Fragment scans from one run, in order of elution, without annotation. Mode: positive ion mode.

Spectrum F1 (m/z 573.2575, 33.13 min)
big peaks, above 30% of base peak: [573.255]
mid-size peaks, 10-30%: [343.139, 502.232, 501.233]
small peaks, below 10%: [485.195, 271.114, 401.012, 293.805, 457.210, 115.075, 289.134, 454.764, 502.330, 317.118, 223.093, 146.115, 413.189, 344.160, 468.944, 195.093, 139.037, 395.137, 221.112, 519.214, 571.303, 420.807, 486.219, 143.086]

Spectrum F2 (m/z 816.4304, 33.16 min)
big peaks, above 30% of base peak: [100.047]
mid-size peaks, 10-30%: [340.147, 450.232, 143.070, 441.257, 620.256, 225.092, 276.094, 130.102, 132.080, 456.833, 462.232]
small peaks, below 10%: [501.267, 259.174, 485.171, 607.704, 455.191, 536.839, 283.080, 249.129, 240.122, 765.303, 167.118, 553.246, 684.380, 485.239, 347.169, 253.099]

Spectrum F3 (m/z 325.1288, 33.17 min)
big peaks, above 30% of base peak: [196.961, 132.973, 133.096, 115.015, 209.069, 202.902, 205.044, 122.923, 114.955]
mid-size peaks, 10-30%: [220.917, 104.990, 122.981, 170.864, 227.740, 159.885, 111.076, 225.773, 138.046, 127.885]
small peaks, below 10%: [172.837, 203.040, 101.069, 107.038, 138.953]

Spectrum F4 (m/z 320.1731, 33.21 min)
big peaks, above 30% of base peak: [100.046, 307.154, 130.961, 112.994, 105.079, 228.044]
mid-size peaks, 10-30%: [131.032, 204.908, 119.040, 111.081, 135.114, 175.106, 223.118, 151.967, 196.962, 128.935, 199.107, 183.978, 143.923, 144.906, 199.053, 309.083, 117.037]
small peaks, below 10%: [226.022, 230.009, 230.052, 152.003, 290.948]

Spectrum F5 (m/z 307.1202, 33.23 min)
big peaks, above 30% of base peak: [217.051, 161.060, 202.027, 118.043, 146.039]
mid-size peaks, 10-30%: [218.050, 133.067, 174.031, 189.055, 103.055, 199.041]
small peaks, below 10%: [114.977, 134.003, 215.059, 190.061, 162.064, 204.036, 203.035, 126.988, 179.040, 179.925, 230.055, 241.053, 184.900, 145.065, 140.956, 176.043, 149.020]

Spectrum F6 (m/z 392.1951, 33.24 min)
big peaks, above 30% of base peak: [100.047, 129.042, 124.986, 213.925, 173.095, 132.867, 129.102, 141.925, 199.115, 142.982]
mid-size peaks, 10-30%: [137.038, 168.101, 300.873, 123.059, 180.093, 136.060, 181.107, 366.815, 117.994, 157.074, 169.057, 179.080]
small peaks, below 10%: [371.200, 335.677, 194.923, 300.303, 343.048]

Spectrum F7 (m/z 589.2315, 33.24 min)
big peaks, above 30% of base peak: [288.187, 217.111, 547.314, 309.284, 112.041, 119.052, 177.080, 191.077, 324.141, 363.236, 181.096, 308.173, 343.124, 111.057, 204.101, 200.051, 198.121, 563.670, 501.270, 275.119, 216.097, 123.042, 463.295, 195.071, 227.119, 471.165, 136.080, 313.203]

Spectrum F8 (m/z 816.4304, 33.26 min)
big peaks, above 30% of base peak: [100.048, 129.104, 120.084, 159.092, 143.076, 136.075, 110.071]
mid-size peaks, 10-30%: [181.104, 266.151, 187.143, 363.186, 359.198, 257.214, 395.221, 198.127, 454.206, 237.120, 171.082, 130.075, 155.081, 169.136, 104.053, 212.125, 171.119, 751.427, 242.123, 231.124, 113.069]

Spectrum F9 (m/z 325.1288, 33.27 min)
big peaks, above 30% of base peak: [113.033, 199.028, 131.078, 167.072, 111.958, 121.097, 220.913, 179.087, 108.958, 184.898, 196.969, 193.106]
mid-size peaks, 10-30%: [112.994, 139.858, 207.059, 168.061, 233.090, 179.906, 240.954, 118.930, 202.124, 269.963, 102.085, 230.223, 140.147, 268.949, 269.273]

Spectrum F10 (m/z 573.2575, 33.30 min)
big peaks, above 30% of base peak: [573.257, 343.138]
mid-size peaks, 10-30%: [501.234]
small peaks, below 10%: [271.115, 344.144, 502.242, 253.101, 485.200, 325.126, 413.171, 345.144, 315.169, 121.061, 199.103, 345.059, 205.162, 486.201, 279.157, 369.157, 139.075, 457.202, 503.234]

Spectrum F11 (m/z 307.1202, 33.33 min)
big peaks, above 30% of base peak: [217.052, 202.027, 161.059, 146.036, 133.065, 189.057]
mid-size peaks, 10-30%: [218.056, 118.041, 174.033, 134.001, 103.056]
small peaks, below 10%: [104.059, 162.063, 145.071, 131.050, 145.025, 134.068, 190.057, 101.040, 159.050, 115.056, 105.070, 203.029, 175.068, 229.066, 132.022, 164.102, 199.042]

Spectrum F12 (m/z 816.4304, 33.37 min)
big peaks, above 30% of base peak: [100.048]
mid-size peaks, 10-30%: [143.073, 159.095, 136.078, 117.053, 101.049]
small peaks, below 10%: [110.071, 347.169, 201.121, 669.793, 259.140, 157.061, 129.103, 215.138, 187.117, 624.336, 120.076, 117.090, 564.250, 805.785, 384.191, 623.722, 460.205, 155.079, 724.429, 660.846, 145.098, 659.314]

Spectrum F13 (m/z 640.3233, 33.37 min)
big peaks, above 30% of base peak: [100.048]
mid-size peaks, 10-30%: [497.325, 129.100, 133.085, 150.072, 159.093]
small peaks, below 10%: [139.042, 143.070, 110.075, 343.144, 227.095, 325.151, 289.192, 224.090, 581.279, 450.193, 113.058, 310.174, 574.259, 283.214, 327.093, 136.083, 362.016, 573.253, 156.081, 308.062, 340.123, 181.073]

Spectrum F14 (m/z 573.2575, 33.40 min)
big peaks, above 30% of base peak: [573.258, 343.138]
mid-size peaks, 10-30%: [501.233]
small peaks, below 10%: [344.144, 271.118, 502.239, 345.145, 325.128, 485.207, 253.110, 486.213, 101.058, 343.365, 429.211]

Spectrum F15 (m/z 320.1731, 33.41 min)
big peaks, above 30% of base peak: [100.048]
mid-size peaks, 10-30%: [217.006, 133.071, 187.040, 106.076, 203.036, 125.061, 123.084]
small peaks, below 10%: [189.117, 168.095, 200.077, 281.023, 174.030, 121.094, 290.157, 145.100, 101.049, 185.127, 139.069, 115.054, 185.020, 223.141, 177.058, 205.048, 159.065, 215.034, 131.044, 242.047]

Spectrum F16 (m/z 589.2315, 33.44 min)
big peaks, above 30% of base peak: [271.123, 159.116, 393.119, 285.174, 365.151, 325.120, 200.132, 342.180, 112.989, 271.289, 217.119, 139.105, 253.078, 464.336, 153.057, 123.040, 329.160, 113.057, 519.242, 251.121, 203.066, 134.953, 345.175, 157.045, 467.215, 123.082, 234.072, 288.089]

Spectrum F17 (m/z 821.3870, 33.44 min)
big peaks, above 30% of base peak: [821.384]
small peaks, below 10%: [343.138, 591.270, 749.356, 344.142, 501.250, 140.064, 271.116, 592.257, 114.058, 740.402, 519.236, 761.078, 197.088, 477.221, 327.236, 100.046, 117.070, 733.331, 342.216, 239.120, 155.121, 465.013, 227.108, 797.940, 469.094, 205.013, 173.084]

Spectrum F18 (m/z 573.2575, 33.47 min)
big peaks, above 30% of base peak: [573.257, 343.138]
mid-size peaks, 10-30%: [501.234]
small peaks, below 10%: [344.142, 502.238, 271.116, 253.106, 325.127, 485.200, 115.077, 272.122, 100.048, 503.243]

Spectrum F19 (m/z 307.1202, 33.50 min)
big peaks, above 30% of base peak: [217.051, 161.060, 202.028, 189.056, 146.038, 133.065]
mid-size peaks, 10-30%: [118.043, 103.053, 174.034, 218.054, 105.071]
small peaks, below 10%: [190.058, 134.002, 160.052, 134.069, 229.050, 203.031, 162.059, 129.031, 147.040, 145.034, 149.023, 102.047, 119.031, 132.055, 145.062, 199.050, 123.082]

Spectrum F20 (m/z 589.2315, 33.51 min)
big peaks, above 30% of base peak: [101.060, 123.042, 309.284, 173.100, 181.085, 103.073, 250.116, 431.207, 589.230, 128.062, 129.090, 137.089, 369.955, 310.315, 305.060, 255.104, 180.069, 325.215, 109.067, 157.123, 109.100, 325.127, 301.192, 122.034, 457.378, 440.158, 115.049, 207.075]

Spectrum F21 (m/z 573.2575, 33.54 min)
big peaks, above 30% of base peak: [573.257]
mid-size peaks, 10-30%: [343.140, 501.235]
small peaks, below 10%: [344.144, 502.236, 271.117, 325.126, 485.199, 253.107, 413.180, 345.148, 503.248, 486.217, 457.211]

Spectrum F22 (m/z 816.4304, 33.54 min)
big peaks, above 30% of base peak: [100.048]
mid-size peaks, 10-30%: [143.073, 101.058]
small peaks, below 10%: [187.100, 698.787, 285.136, 161.086, 133.089, 144.079, 139.069, 450.199, 120.077, 496.241, 341.149, 244.117, 214.254, 215.092, 156.094, 123.088, 141.054, 117.061, 696.764, 103.015, 556.267, 270.141, 145.083, 505.028, 363.177]

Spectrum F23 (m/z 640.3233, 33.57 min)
big peaks, above 30% of base peak: [100.047, 573.255]
mid-size peaks, 10-30%: [574.270, 297.271, 143.069, 283.262, 228.159, 354.261, 177.066]
small peaks, below 10%: [101.059, 329.220, 173.131, 269.110, 597.286, 181.085, 367.191, 575.243, 109.102, 341.171, 309.163, 189.043, 328.178, 209.076, 178.931, 414.133, 541.139, 566.060, 219.100]

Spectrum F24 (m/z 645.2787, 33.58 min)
big peaks, above 30% of base peak: [645.278, 573.258, 343.141, 325.128, 574.263]
small peaks, below 10%: [501.235, 575.263, 239.121, 344.154, 131.081, 415.166, 326.132, 253.111, 181.085, 243.209, 267.140, 163.154, 271.114, 129.057, 327.138, 157.099, 197.110, 107.083, 197.073, 145.101, 424.207, 217.187, 211.112]

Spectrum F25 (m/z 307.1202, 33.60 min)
big peaks, above 30% of base peak: [217.052, 161.061, 202.026, 189.056, 146.036, 133.066]
mid-size peaks, 10-30%: [118.043, 174.034, 218.056, 103.053, 162.064, 134.000, 105.069, 203.029]
small peaks, below 10%: [131.050, 229.050, 134.070, 119.045, 147.047, 160.052, 190.060, 173.059, 133.027, 129.031, 115.057, 175.034, 106.006, 214.077]

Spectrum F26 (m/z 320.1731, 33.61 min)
big peaks, above 30% of base peak: [100.049, 189.020]
mid-size peaks, 10-30%: [185.096, 109.016, 161.102, 189.095, 128.140, 107.033, 111.083, 157.063]
small peaks, below 10%: [107.087, 137.023, 119.048, 109.967, 161.055, 194.071, 183.120, 101.066, 123.029, 100.108, 240.099, 201.071, 160.080, 153.979, 131.992, 131.085, 177.014, 117.066]

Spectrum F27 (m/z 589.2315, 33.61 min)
big peaks, above 30% of base peak: [123.042, 123.082, 309.281, 177.052, 179.103, 171.116, 133.085, 226.129, 107.082, 157.118, 151.108, 149.135, 113.021, 295.174, 115.042, 165.127, 384.144, 263.136, 109.097, 330.153, 265.167, 368.156, 329.193, 127.108, 166.094, 289.130, 561.294, 185.102]

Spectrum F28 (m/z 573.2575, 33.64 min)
big peaks, above 30% of base peak: [573.257]
mid-size peaks, 10-30%: [343.139, 501.236]
small peaks, below 10%: [344.141, 502.237, 271.118, 485.198, 325.125, 253.104, 503.238, 345.148, 413.179, 457.208]

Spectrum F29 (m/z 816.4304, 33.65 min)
big peaks, above 30% of base peak: [100.048]
mid-size peaks, 10-30%: [143.071, 187.095]
small peaks, below 10%: [101.054, 209.086, 313.084, 184.071, 647.194, 441.254, 139.077, 347.174, 161.074, 215.120, 461.234, 137.051, 269.139, 697.758, 181.090, 276.076, 541.225, 280.260, 117.052, 472.203, 475.221, 231.253, 379.218, 127.070, 199.137]

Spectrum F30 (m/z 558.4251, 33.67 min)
big peaks, above 30% of base peak: [117.093, 239.093]
mid-size peaks, 10-30%: [173.009, 145.099, 125.949, 214.090, 115.074, 126.968, 238.090, 129.046, 167.057, 131.080, 118.092, 482.193, 189.909, 260.096, 254.075, 171.123, 256.264, 109.061, 123.031, 265.164, 149.131, 262.059, 266.196, 226.943, 186.946, 110.990]

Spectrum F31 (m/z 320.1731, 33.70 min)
big peaks, above 30% of base peak: [100.047, 107.085]
mid-size peaks, 10-30%: [131.040, 119.086, 121.092, 129.967, 109.063, 177.048, 118.044, 145.101, 102.093]
small peaks, below 10%: [116.027, 191.086, 187.040, 115.057, 188.116, 105.069, 123.030, 201.087, 100.110, 189.091, 182.905, 181.094, 125.057, 155.079, 187.097, 204.110, 154.079]

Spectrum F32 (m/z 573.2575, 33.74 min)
big peaks, above 30% of base peak: [573.256, 343.139]
mid-size peaks, 10-30%: [501.233]
small peaks, below 10%: [344.142, 502.237, 271.118, 325.127, 485.202, 115.076, 503.250, 253.109]

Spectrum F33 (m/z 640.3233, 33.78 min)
big peaks, above 30% of base peak: [100.048, 297.285, 283.266]
mid-size peaks, 10-30%: [573.246, 107.047, 325.133, 353.211, 284.264, 116.070, 217.086, 327.127, 105.071, 149.024, 285.125, 228.073, 251.101, 111.082, 251.175, 107.080]
small peaks, below 10%: [145.104, 113.063, 143.067, 469.273, 574.267, 179.132, 137.126, 209.112, 288.038]

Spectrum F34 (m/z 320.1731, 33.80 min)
big peaks, above 30% of base peak: [100.048]
mid-size peaks, 10-30%: [121.100, 101.057, 119.084, 199.106, 157.104, 161.095, 217.010, 189.130, 138.067, 141.068, 137.021, 155.085, 131.090]
small peaks, below 10%: [139.028, 219.081, 185.096, 107.035, 177.054, 170.021, 111.042, 135.091, 166.078, 105.069, 125.063, 136.075, 247.019, 122.028]

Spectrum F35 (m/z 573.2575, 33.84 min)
big peaks, above 30% of base peak: [573.257]
mid-size peaks, 10-30%: [343.139, 501.235]
small peaks, below 10%: [502.236, 344.139, 325.124, 485.203, 253.112, 115.076, 271.120, 345.144, 111.076, 251.168, 413.189, 387.241, 208.132, 118.063, 291.104, 141.057, 123.037, 307.142, 169.049, 283.077, 323.144, 178.978, 111.121, 195.107, 430.218]

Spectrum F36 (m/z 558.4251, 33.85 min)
big peaks, above 30% of base peak: [131.088, 173.133, 117.090, 173.011, 174.135, 243.212, 174.944, 105.068, 115.969, 214.255, 153.050]
mid-size peaks, 10-30%: [167.954, 109.098, 179.102, 239.100, 251.131, 161.133, 171.133, 181.087, 154.959, 187.143, 123.119, 109.066, 145.923, 267.090, 265.168, 159.114, 125.100]

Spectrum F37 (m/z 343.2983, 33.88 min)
big peaks, above 30% of base peak: [111.030]
mid-size peaks, 10-30%: [240.236, 112.032, 113.032, 109.100]
small peaks, below 10%: [145.096, 127.006, 221.134, 119.088, 241.245, 129.061, 117.070, 170.104, 141.022, 123.118, 329.192, 133.066, 131.043, 111.119, 167.091, 139.024, 157.033, 122.064, 211.091, 177.121, 220.160, 169.103, 183.089]

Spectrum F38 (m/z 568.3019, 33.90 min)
big peaks, above 30% of base peak: [100.049]
mid-size peaks, 10-30%: [325.130]
small peaks, below 10%: [101.053, 121.096, 127.079, 183.137, 109.104, 123.081, 181.093, 119.084, 174.094, 211.110, 165.053, 171.085, 113.060, 347.202, 123.036, 137.038, 115.077, 287.151, 309.170, 111.119, 125.058, 100.115, 343.698, 176.156, 284.127, 207.116]

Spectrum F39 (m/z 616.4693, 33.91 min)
big peaks, above 30% of base peak: [117.092]
mid-size peaks, 10-30%: [115.074]
small peaks, below 10%: [101.095, 175.133, 118.095, 107.087, 132.095, 267.142, 116.078, 124.084, 170.112, 125.094, 123.116, 157.123, 255.107, 292.161, 177.102, 235.104, 169.094, 169.063, 298.116, 111.073, 313.109, 105.066, 142.093, 167.113, 159.118, 199.069]

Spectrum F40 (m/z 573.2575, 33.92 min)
big peaks, above 30% of base peak: [573.256, 343.139]
small peaks, below 10%: [501.236, 271.121, 502.238, 344.145, 115.075, 485.197, 253.111, 183.078, 159.115, 325.133, 179.052, 345.128, 161.133, 289.125, 169.088, 109.100, 149.102, 240.139, 486.209, 105.070, 249.118, 369.202, 238.119, 145.928, 263.183, 122.111]

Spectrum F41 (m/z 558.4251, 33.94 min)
big peaks, above 30% of base peak: [171.139]
mid-size peaks, 10-30%: [172.143, 117.090]
small peaks, below 10%: [109.099, 243.216, 173.135, 131.087, 239.094, 109.065, 147.120, 189.089, 105.070, 133.090, 137.047, 137.093, 159.115, 227.176]

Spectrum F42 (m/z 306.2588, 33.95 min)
big peaks, above 30% of base peak: [120.058, 138.068]
mid-size peaks, 10-30%: [122.055, 217.051, 202.029, 140.065, 146.037]
small peaks, below 10%: [139.072, 136.057, 105.068, 161.058, 133.061, 147.119, 162.056, 133.103, 119.081, 136.085, 143.082, 137.050, 109.100, 118.041, 103.052, 135.076, 189.051, 191.080, 235.107, 160.056, 125.098]

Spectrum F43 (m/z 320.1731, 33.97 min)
big peaks, above 30% of base peak: [100.047, 129.044]
mid-size peaks, 10-30%: [145.103, 111.026, 133.102, 137.054, 169.068, 109.102, 144.050, 115.019, 121.097, 184.084, 122.025, 192.103, 186.071, 219.072]
small peaks, below 10%: [123.032, 105.018, 105.862, 218.022, 252.147, 195.115, 189.008, 178.079, 165.091, 175.055, 171.862, 236.146]

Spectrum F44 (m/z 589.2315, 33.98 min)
big peaks, above 30% of base peak: [235.008, 133.086, 164.055, 309.282, 307.163, 136.979, 211.103, 109.107, 417.374, 171.115, 189.085, 277.168, 229.168, 531.310, 259.223, 167.112, 193.013, 185.117, 317.164, 187.133, 248.114, 445.274, 153.118, 151.007, 244.110, 109.066, 164.086, 176.112]

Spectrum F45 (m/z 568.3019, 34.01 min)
big peaks, above 30% of base peak: [100.048]
small peaks, below 10%: [101.048, 171.067, 325.130, 181.107, 115.078, 109.104, 187.116, 115.037, 268.064, 173.130, 298.177, 231.025, 179.063, 235.152, 207.113, 121.102, 183.138, 189.166, 295.143, 143.071, 123.039, 227.010, 326.123, 308.138, 102.053, 217.120, 251.140]

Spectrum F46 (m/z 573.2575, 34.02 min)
big peaks, above 30% of base peak: [573.258, 343.137]
mid-size peaks, 10-30%: [501.234]
small peaks, below 10%: [344.144, 271.121, 502.236, 263.110, 485.204, 325.127, 121.098, 123.078, 115.075, 253.107, 291.100, 163.066, 264.109, 155.061, 249.097, 205.099, 183.059, 191.058, 309.149, 235.125, 557.311, 164.080, 179.069, 111.045, 141.066]

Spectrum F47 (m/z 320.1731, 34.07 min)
big peaks, above 30% of base peak: [100.048, 121.103, 105.072, 187.112, 206.105, 109.098, 169.099, 200.116, 107.038]
mid-size peaks, 10-30%: [118.071, 108.054, 136.014, 126.937, 109.067, 136.053, 159.067, 112.994, 115.041, 149.030, 247.103, 145.103, 203.095, 254.179, 126.060, 133.023, 110.046, 162.079, 137.119]

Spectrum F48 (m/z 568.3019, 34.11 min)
big peaks, above 30% of base peak: [100.049]
small peaks, below 10%: [101.055, 325.123, 312.293, 287.146, 171.064, 133.103, 185.142, 183.138, 210.131, 225.008, 169.063, 187.108, 137.056, 127.021, 426.221, 311.289, 147.086, 109.103, 115.080, 122.103, 137.099, 135.115, 257.158, 117.055, 305.188, 259.149, 109.067]

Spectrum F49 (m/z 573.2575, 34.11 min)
big peaks, above 30% of base peak: [573.257, 343.139]
mid-size peaks, 10-30%: [501.237]
small peaks, below 10%: [344.140, 502.239, 271.114, 291.103, 253.097, 263.116, 325.126, 159.116, 429.211, 485.197, 137.098, 272.120, 175.110, 345.137, 109.021, 109.105, 173.102, 177.081, 123.075, 228.086, 341.189, 492.741, 183.080, 254.107, 255.170]

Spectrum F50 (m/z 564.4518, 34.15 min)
big peaks, above 30% of base peak: [309.281]
mid-size peaks, 10-30%: [311.297, 310.284]
small peaks, below 10%: [109.100, 107.088, 123.071, 284.290, 312.297, 102.987, 149.137, 135.120, 120.996, 221.137, 143.071, 135.081, 151.148, 139.076, 167.145, 167.075, 176.014, 212.155, 123.120, 279.177, 235.149, 139.115]

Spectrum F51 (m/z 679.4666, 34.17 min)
big peaks, above 30% of base peak: [679.466]
small peaks, below 10%: [113.057, 325.130, 125.063, 147.107, 123.082, 163.109, 137.093, 309.279, 100.046, 551.314, 239.185, 161.093, 199.135, 495.272, 327.072, 439.207, 271.164]

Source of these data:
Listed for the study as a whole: Human, Rat, Mouse, Monkey
Acquired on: 6530 QTOF/MS
Material: liver microsomes
Time: 4 h
Study: sildenafil citrate in vitro metabolism data at human, rat, mouse, monkey, dog microsome
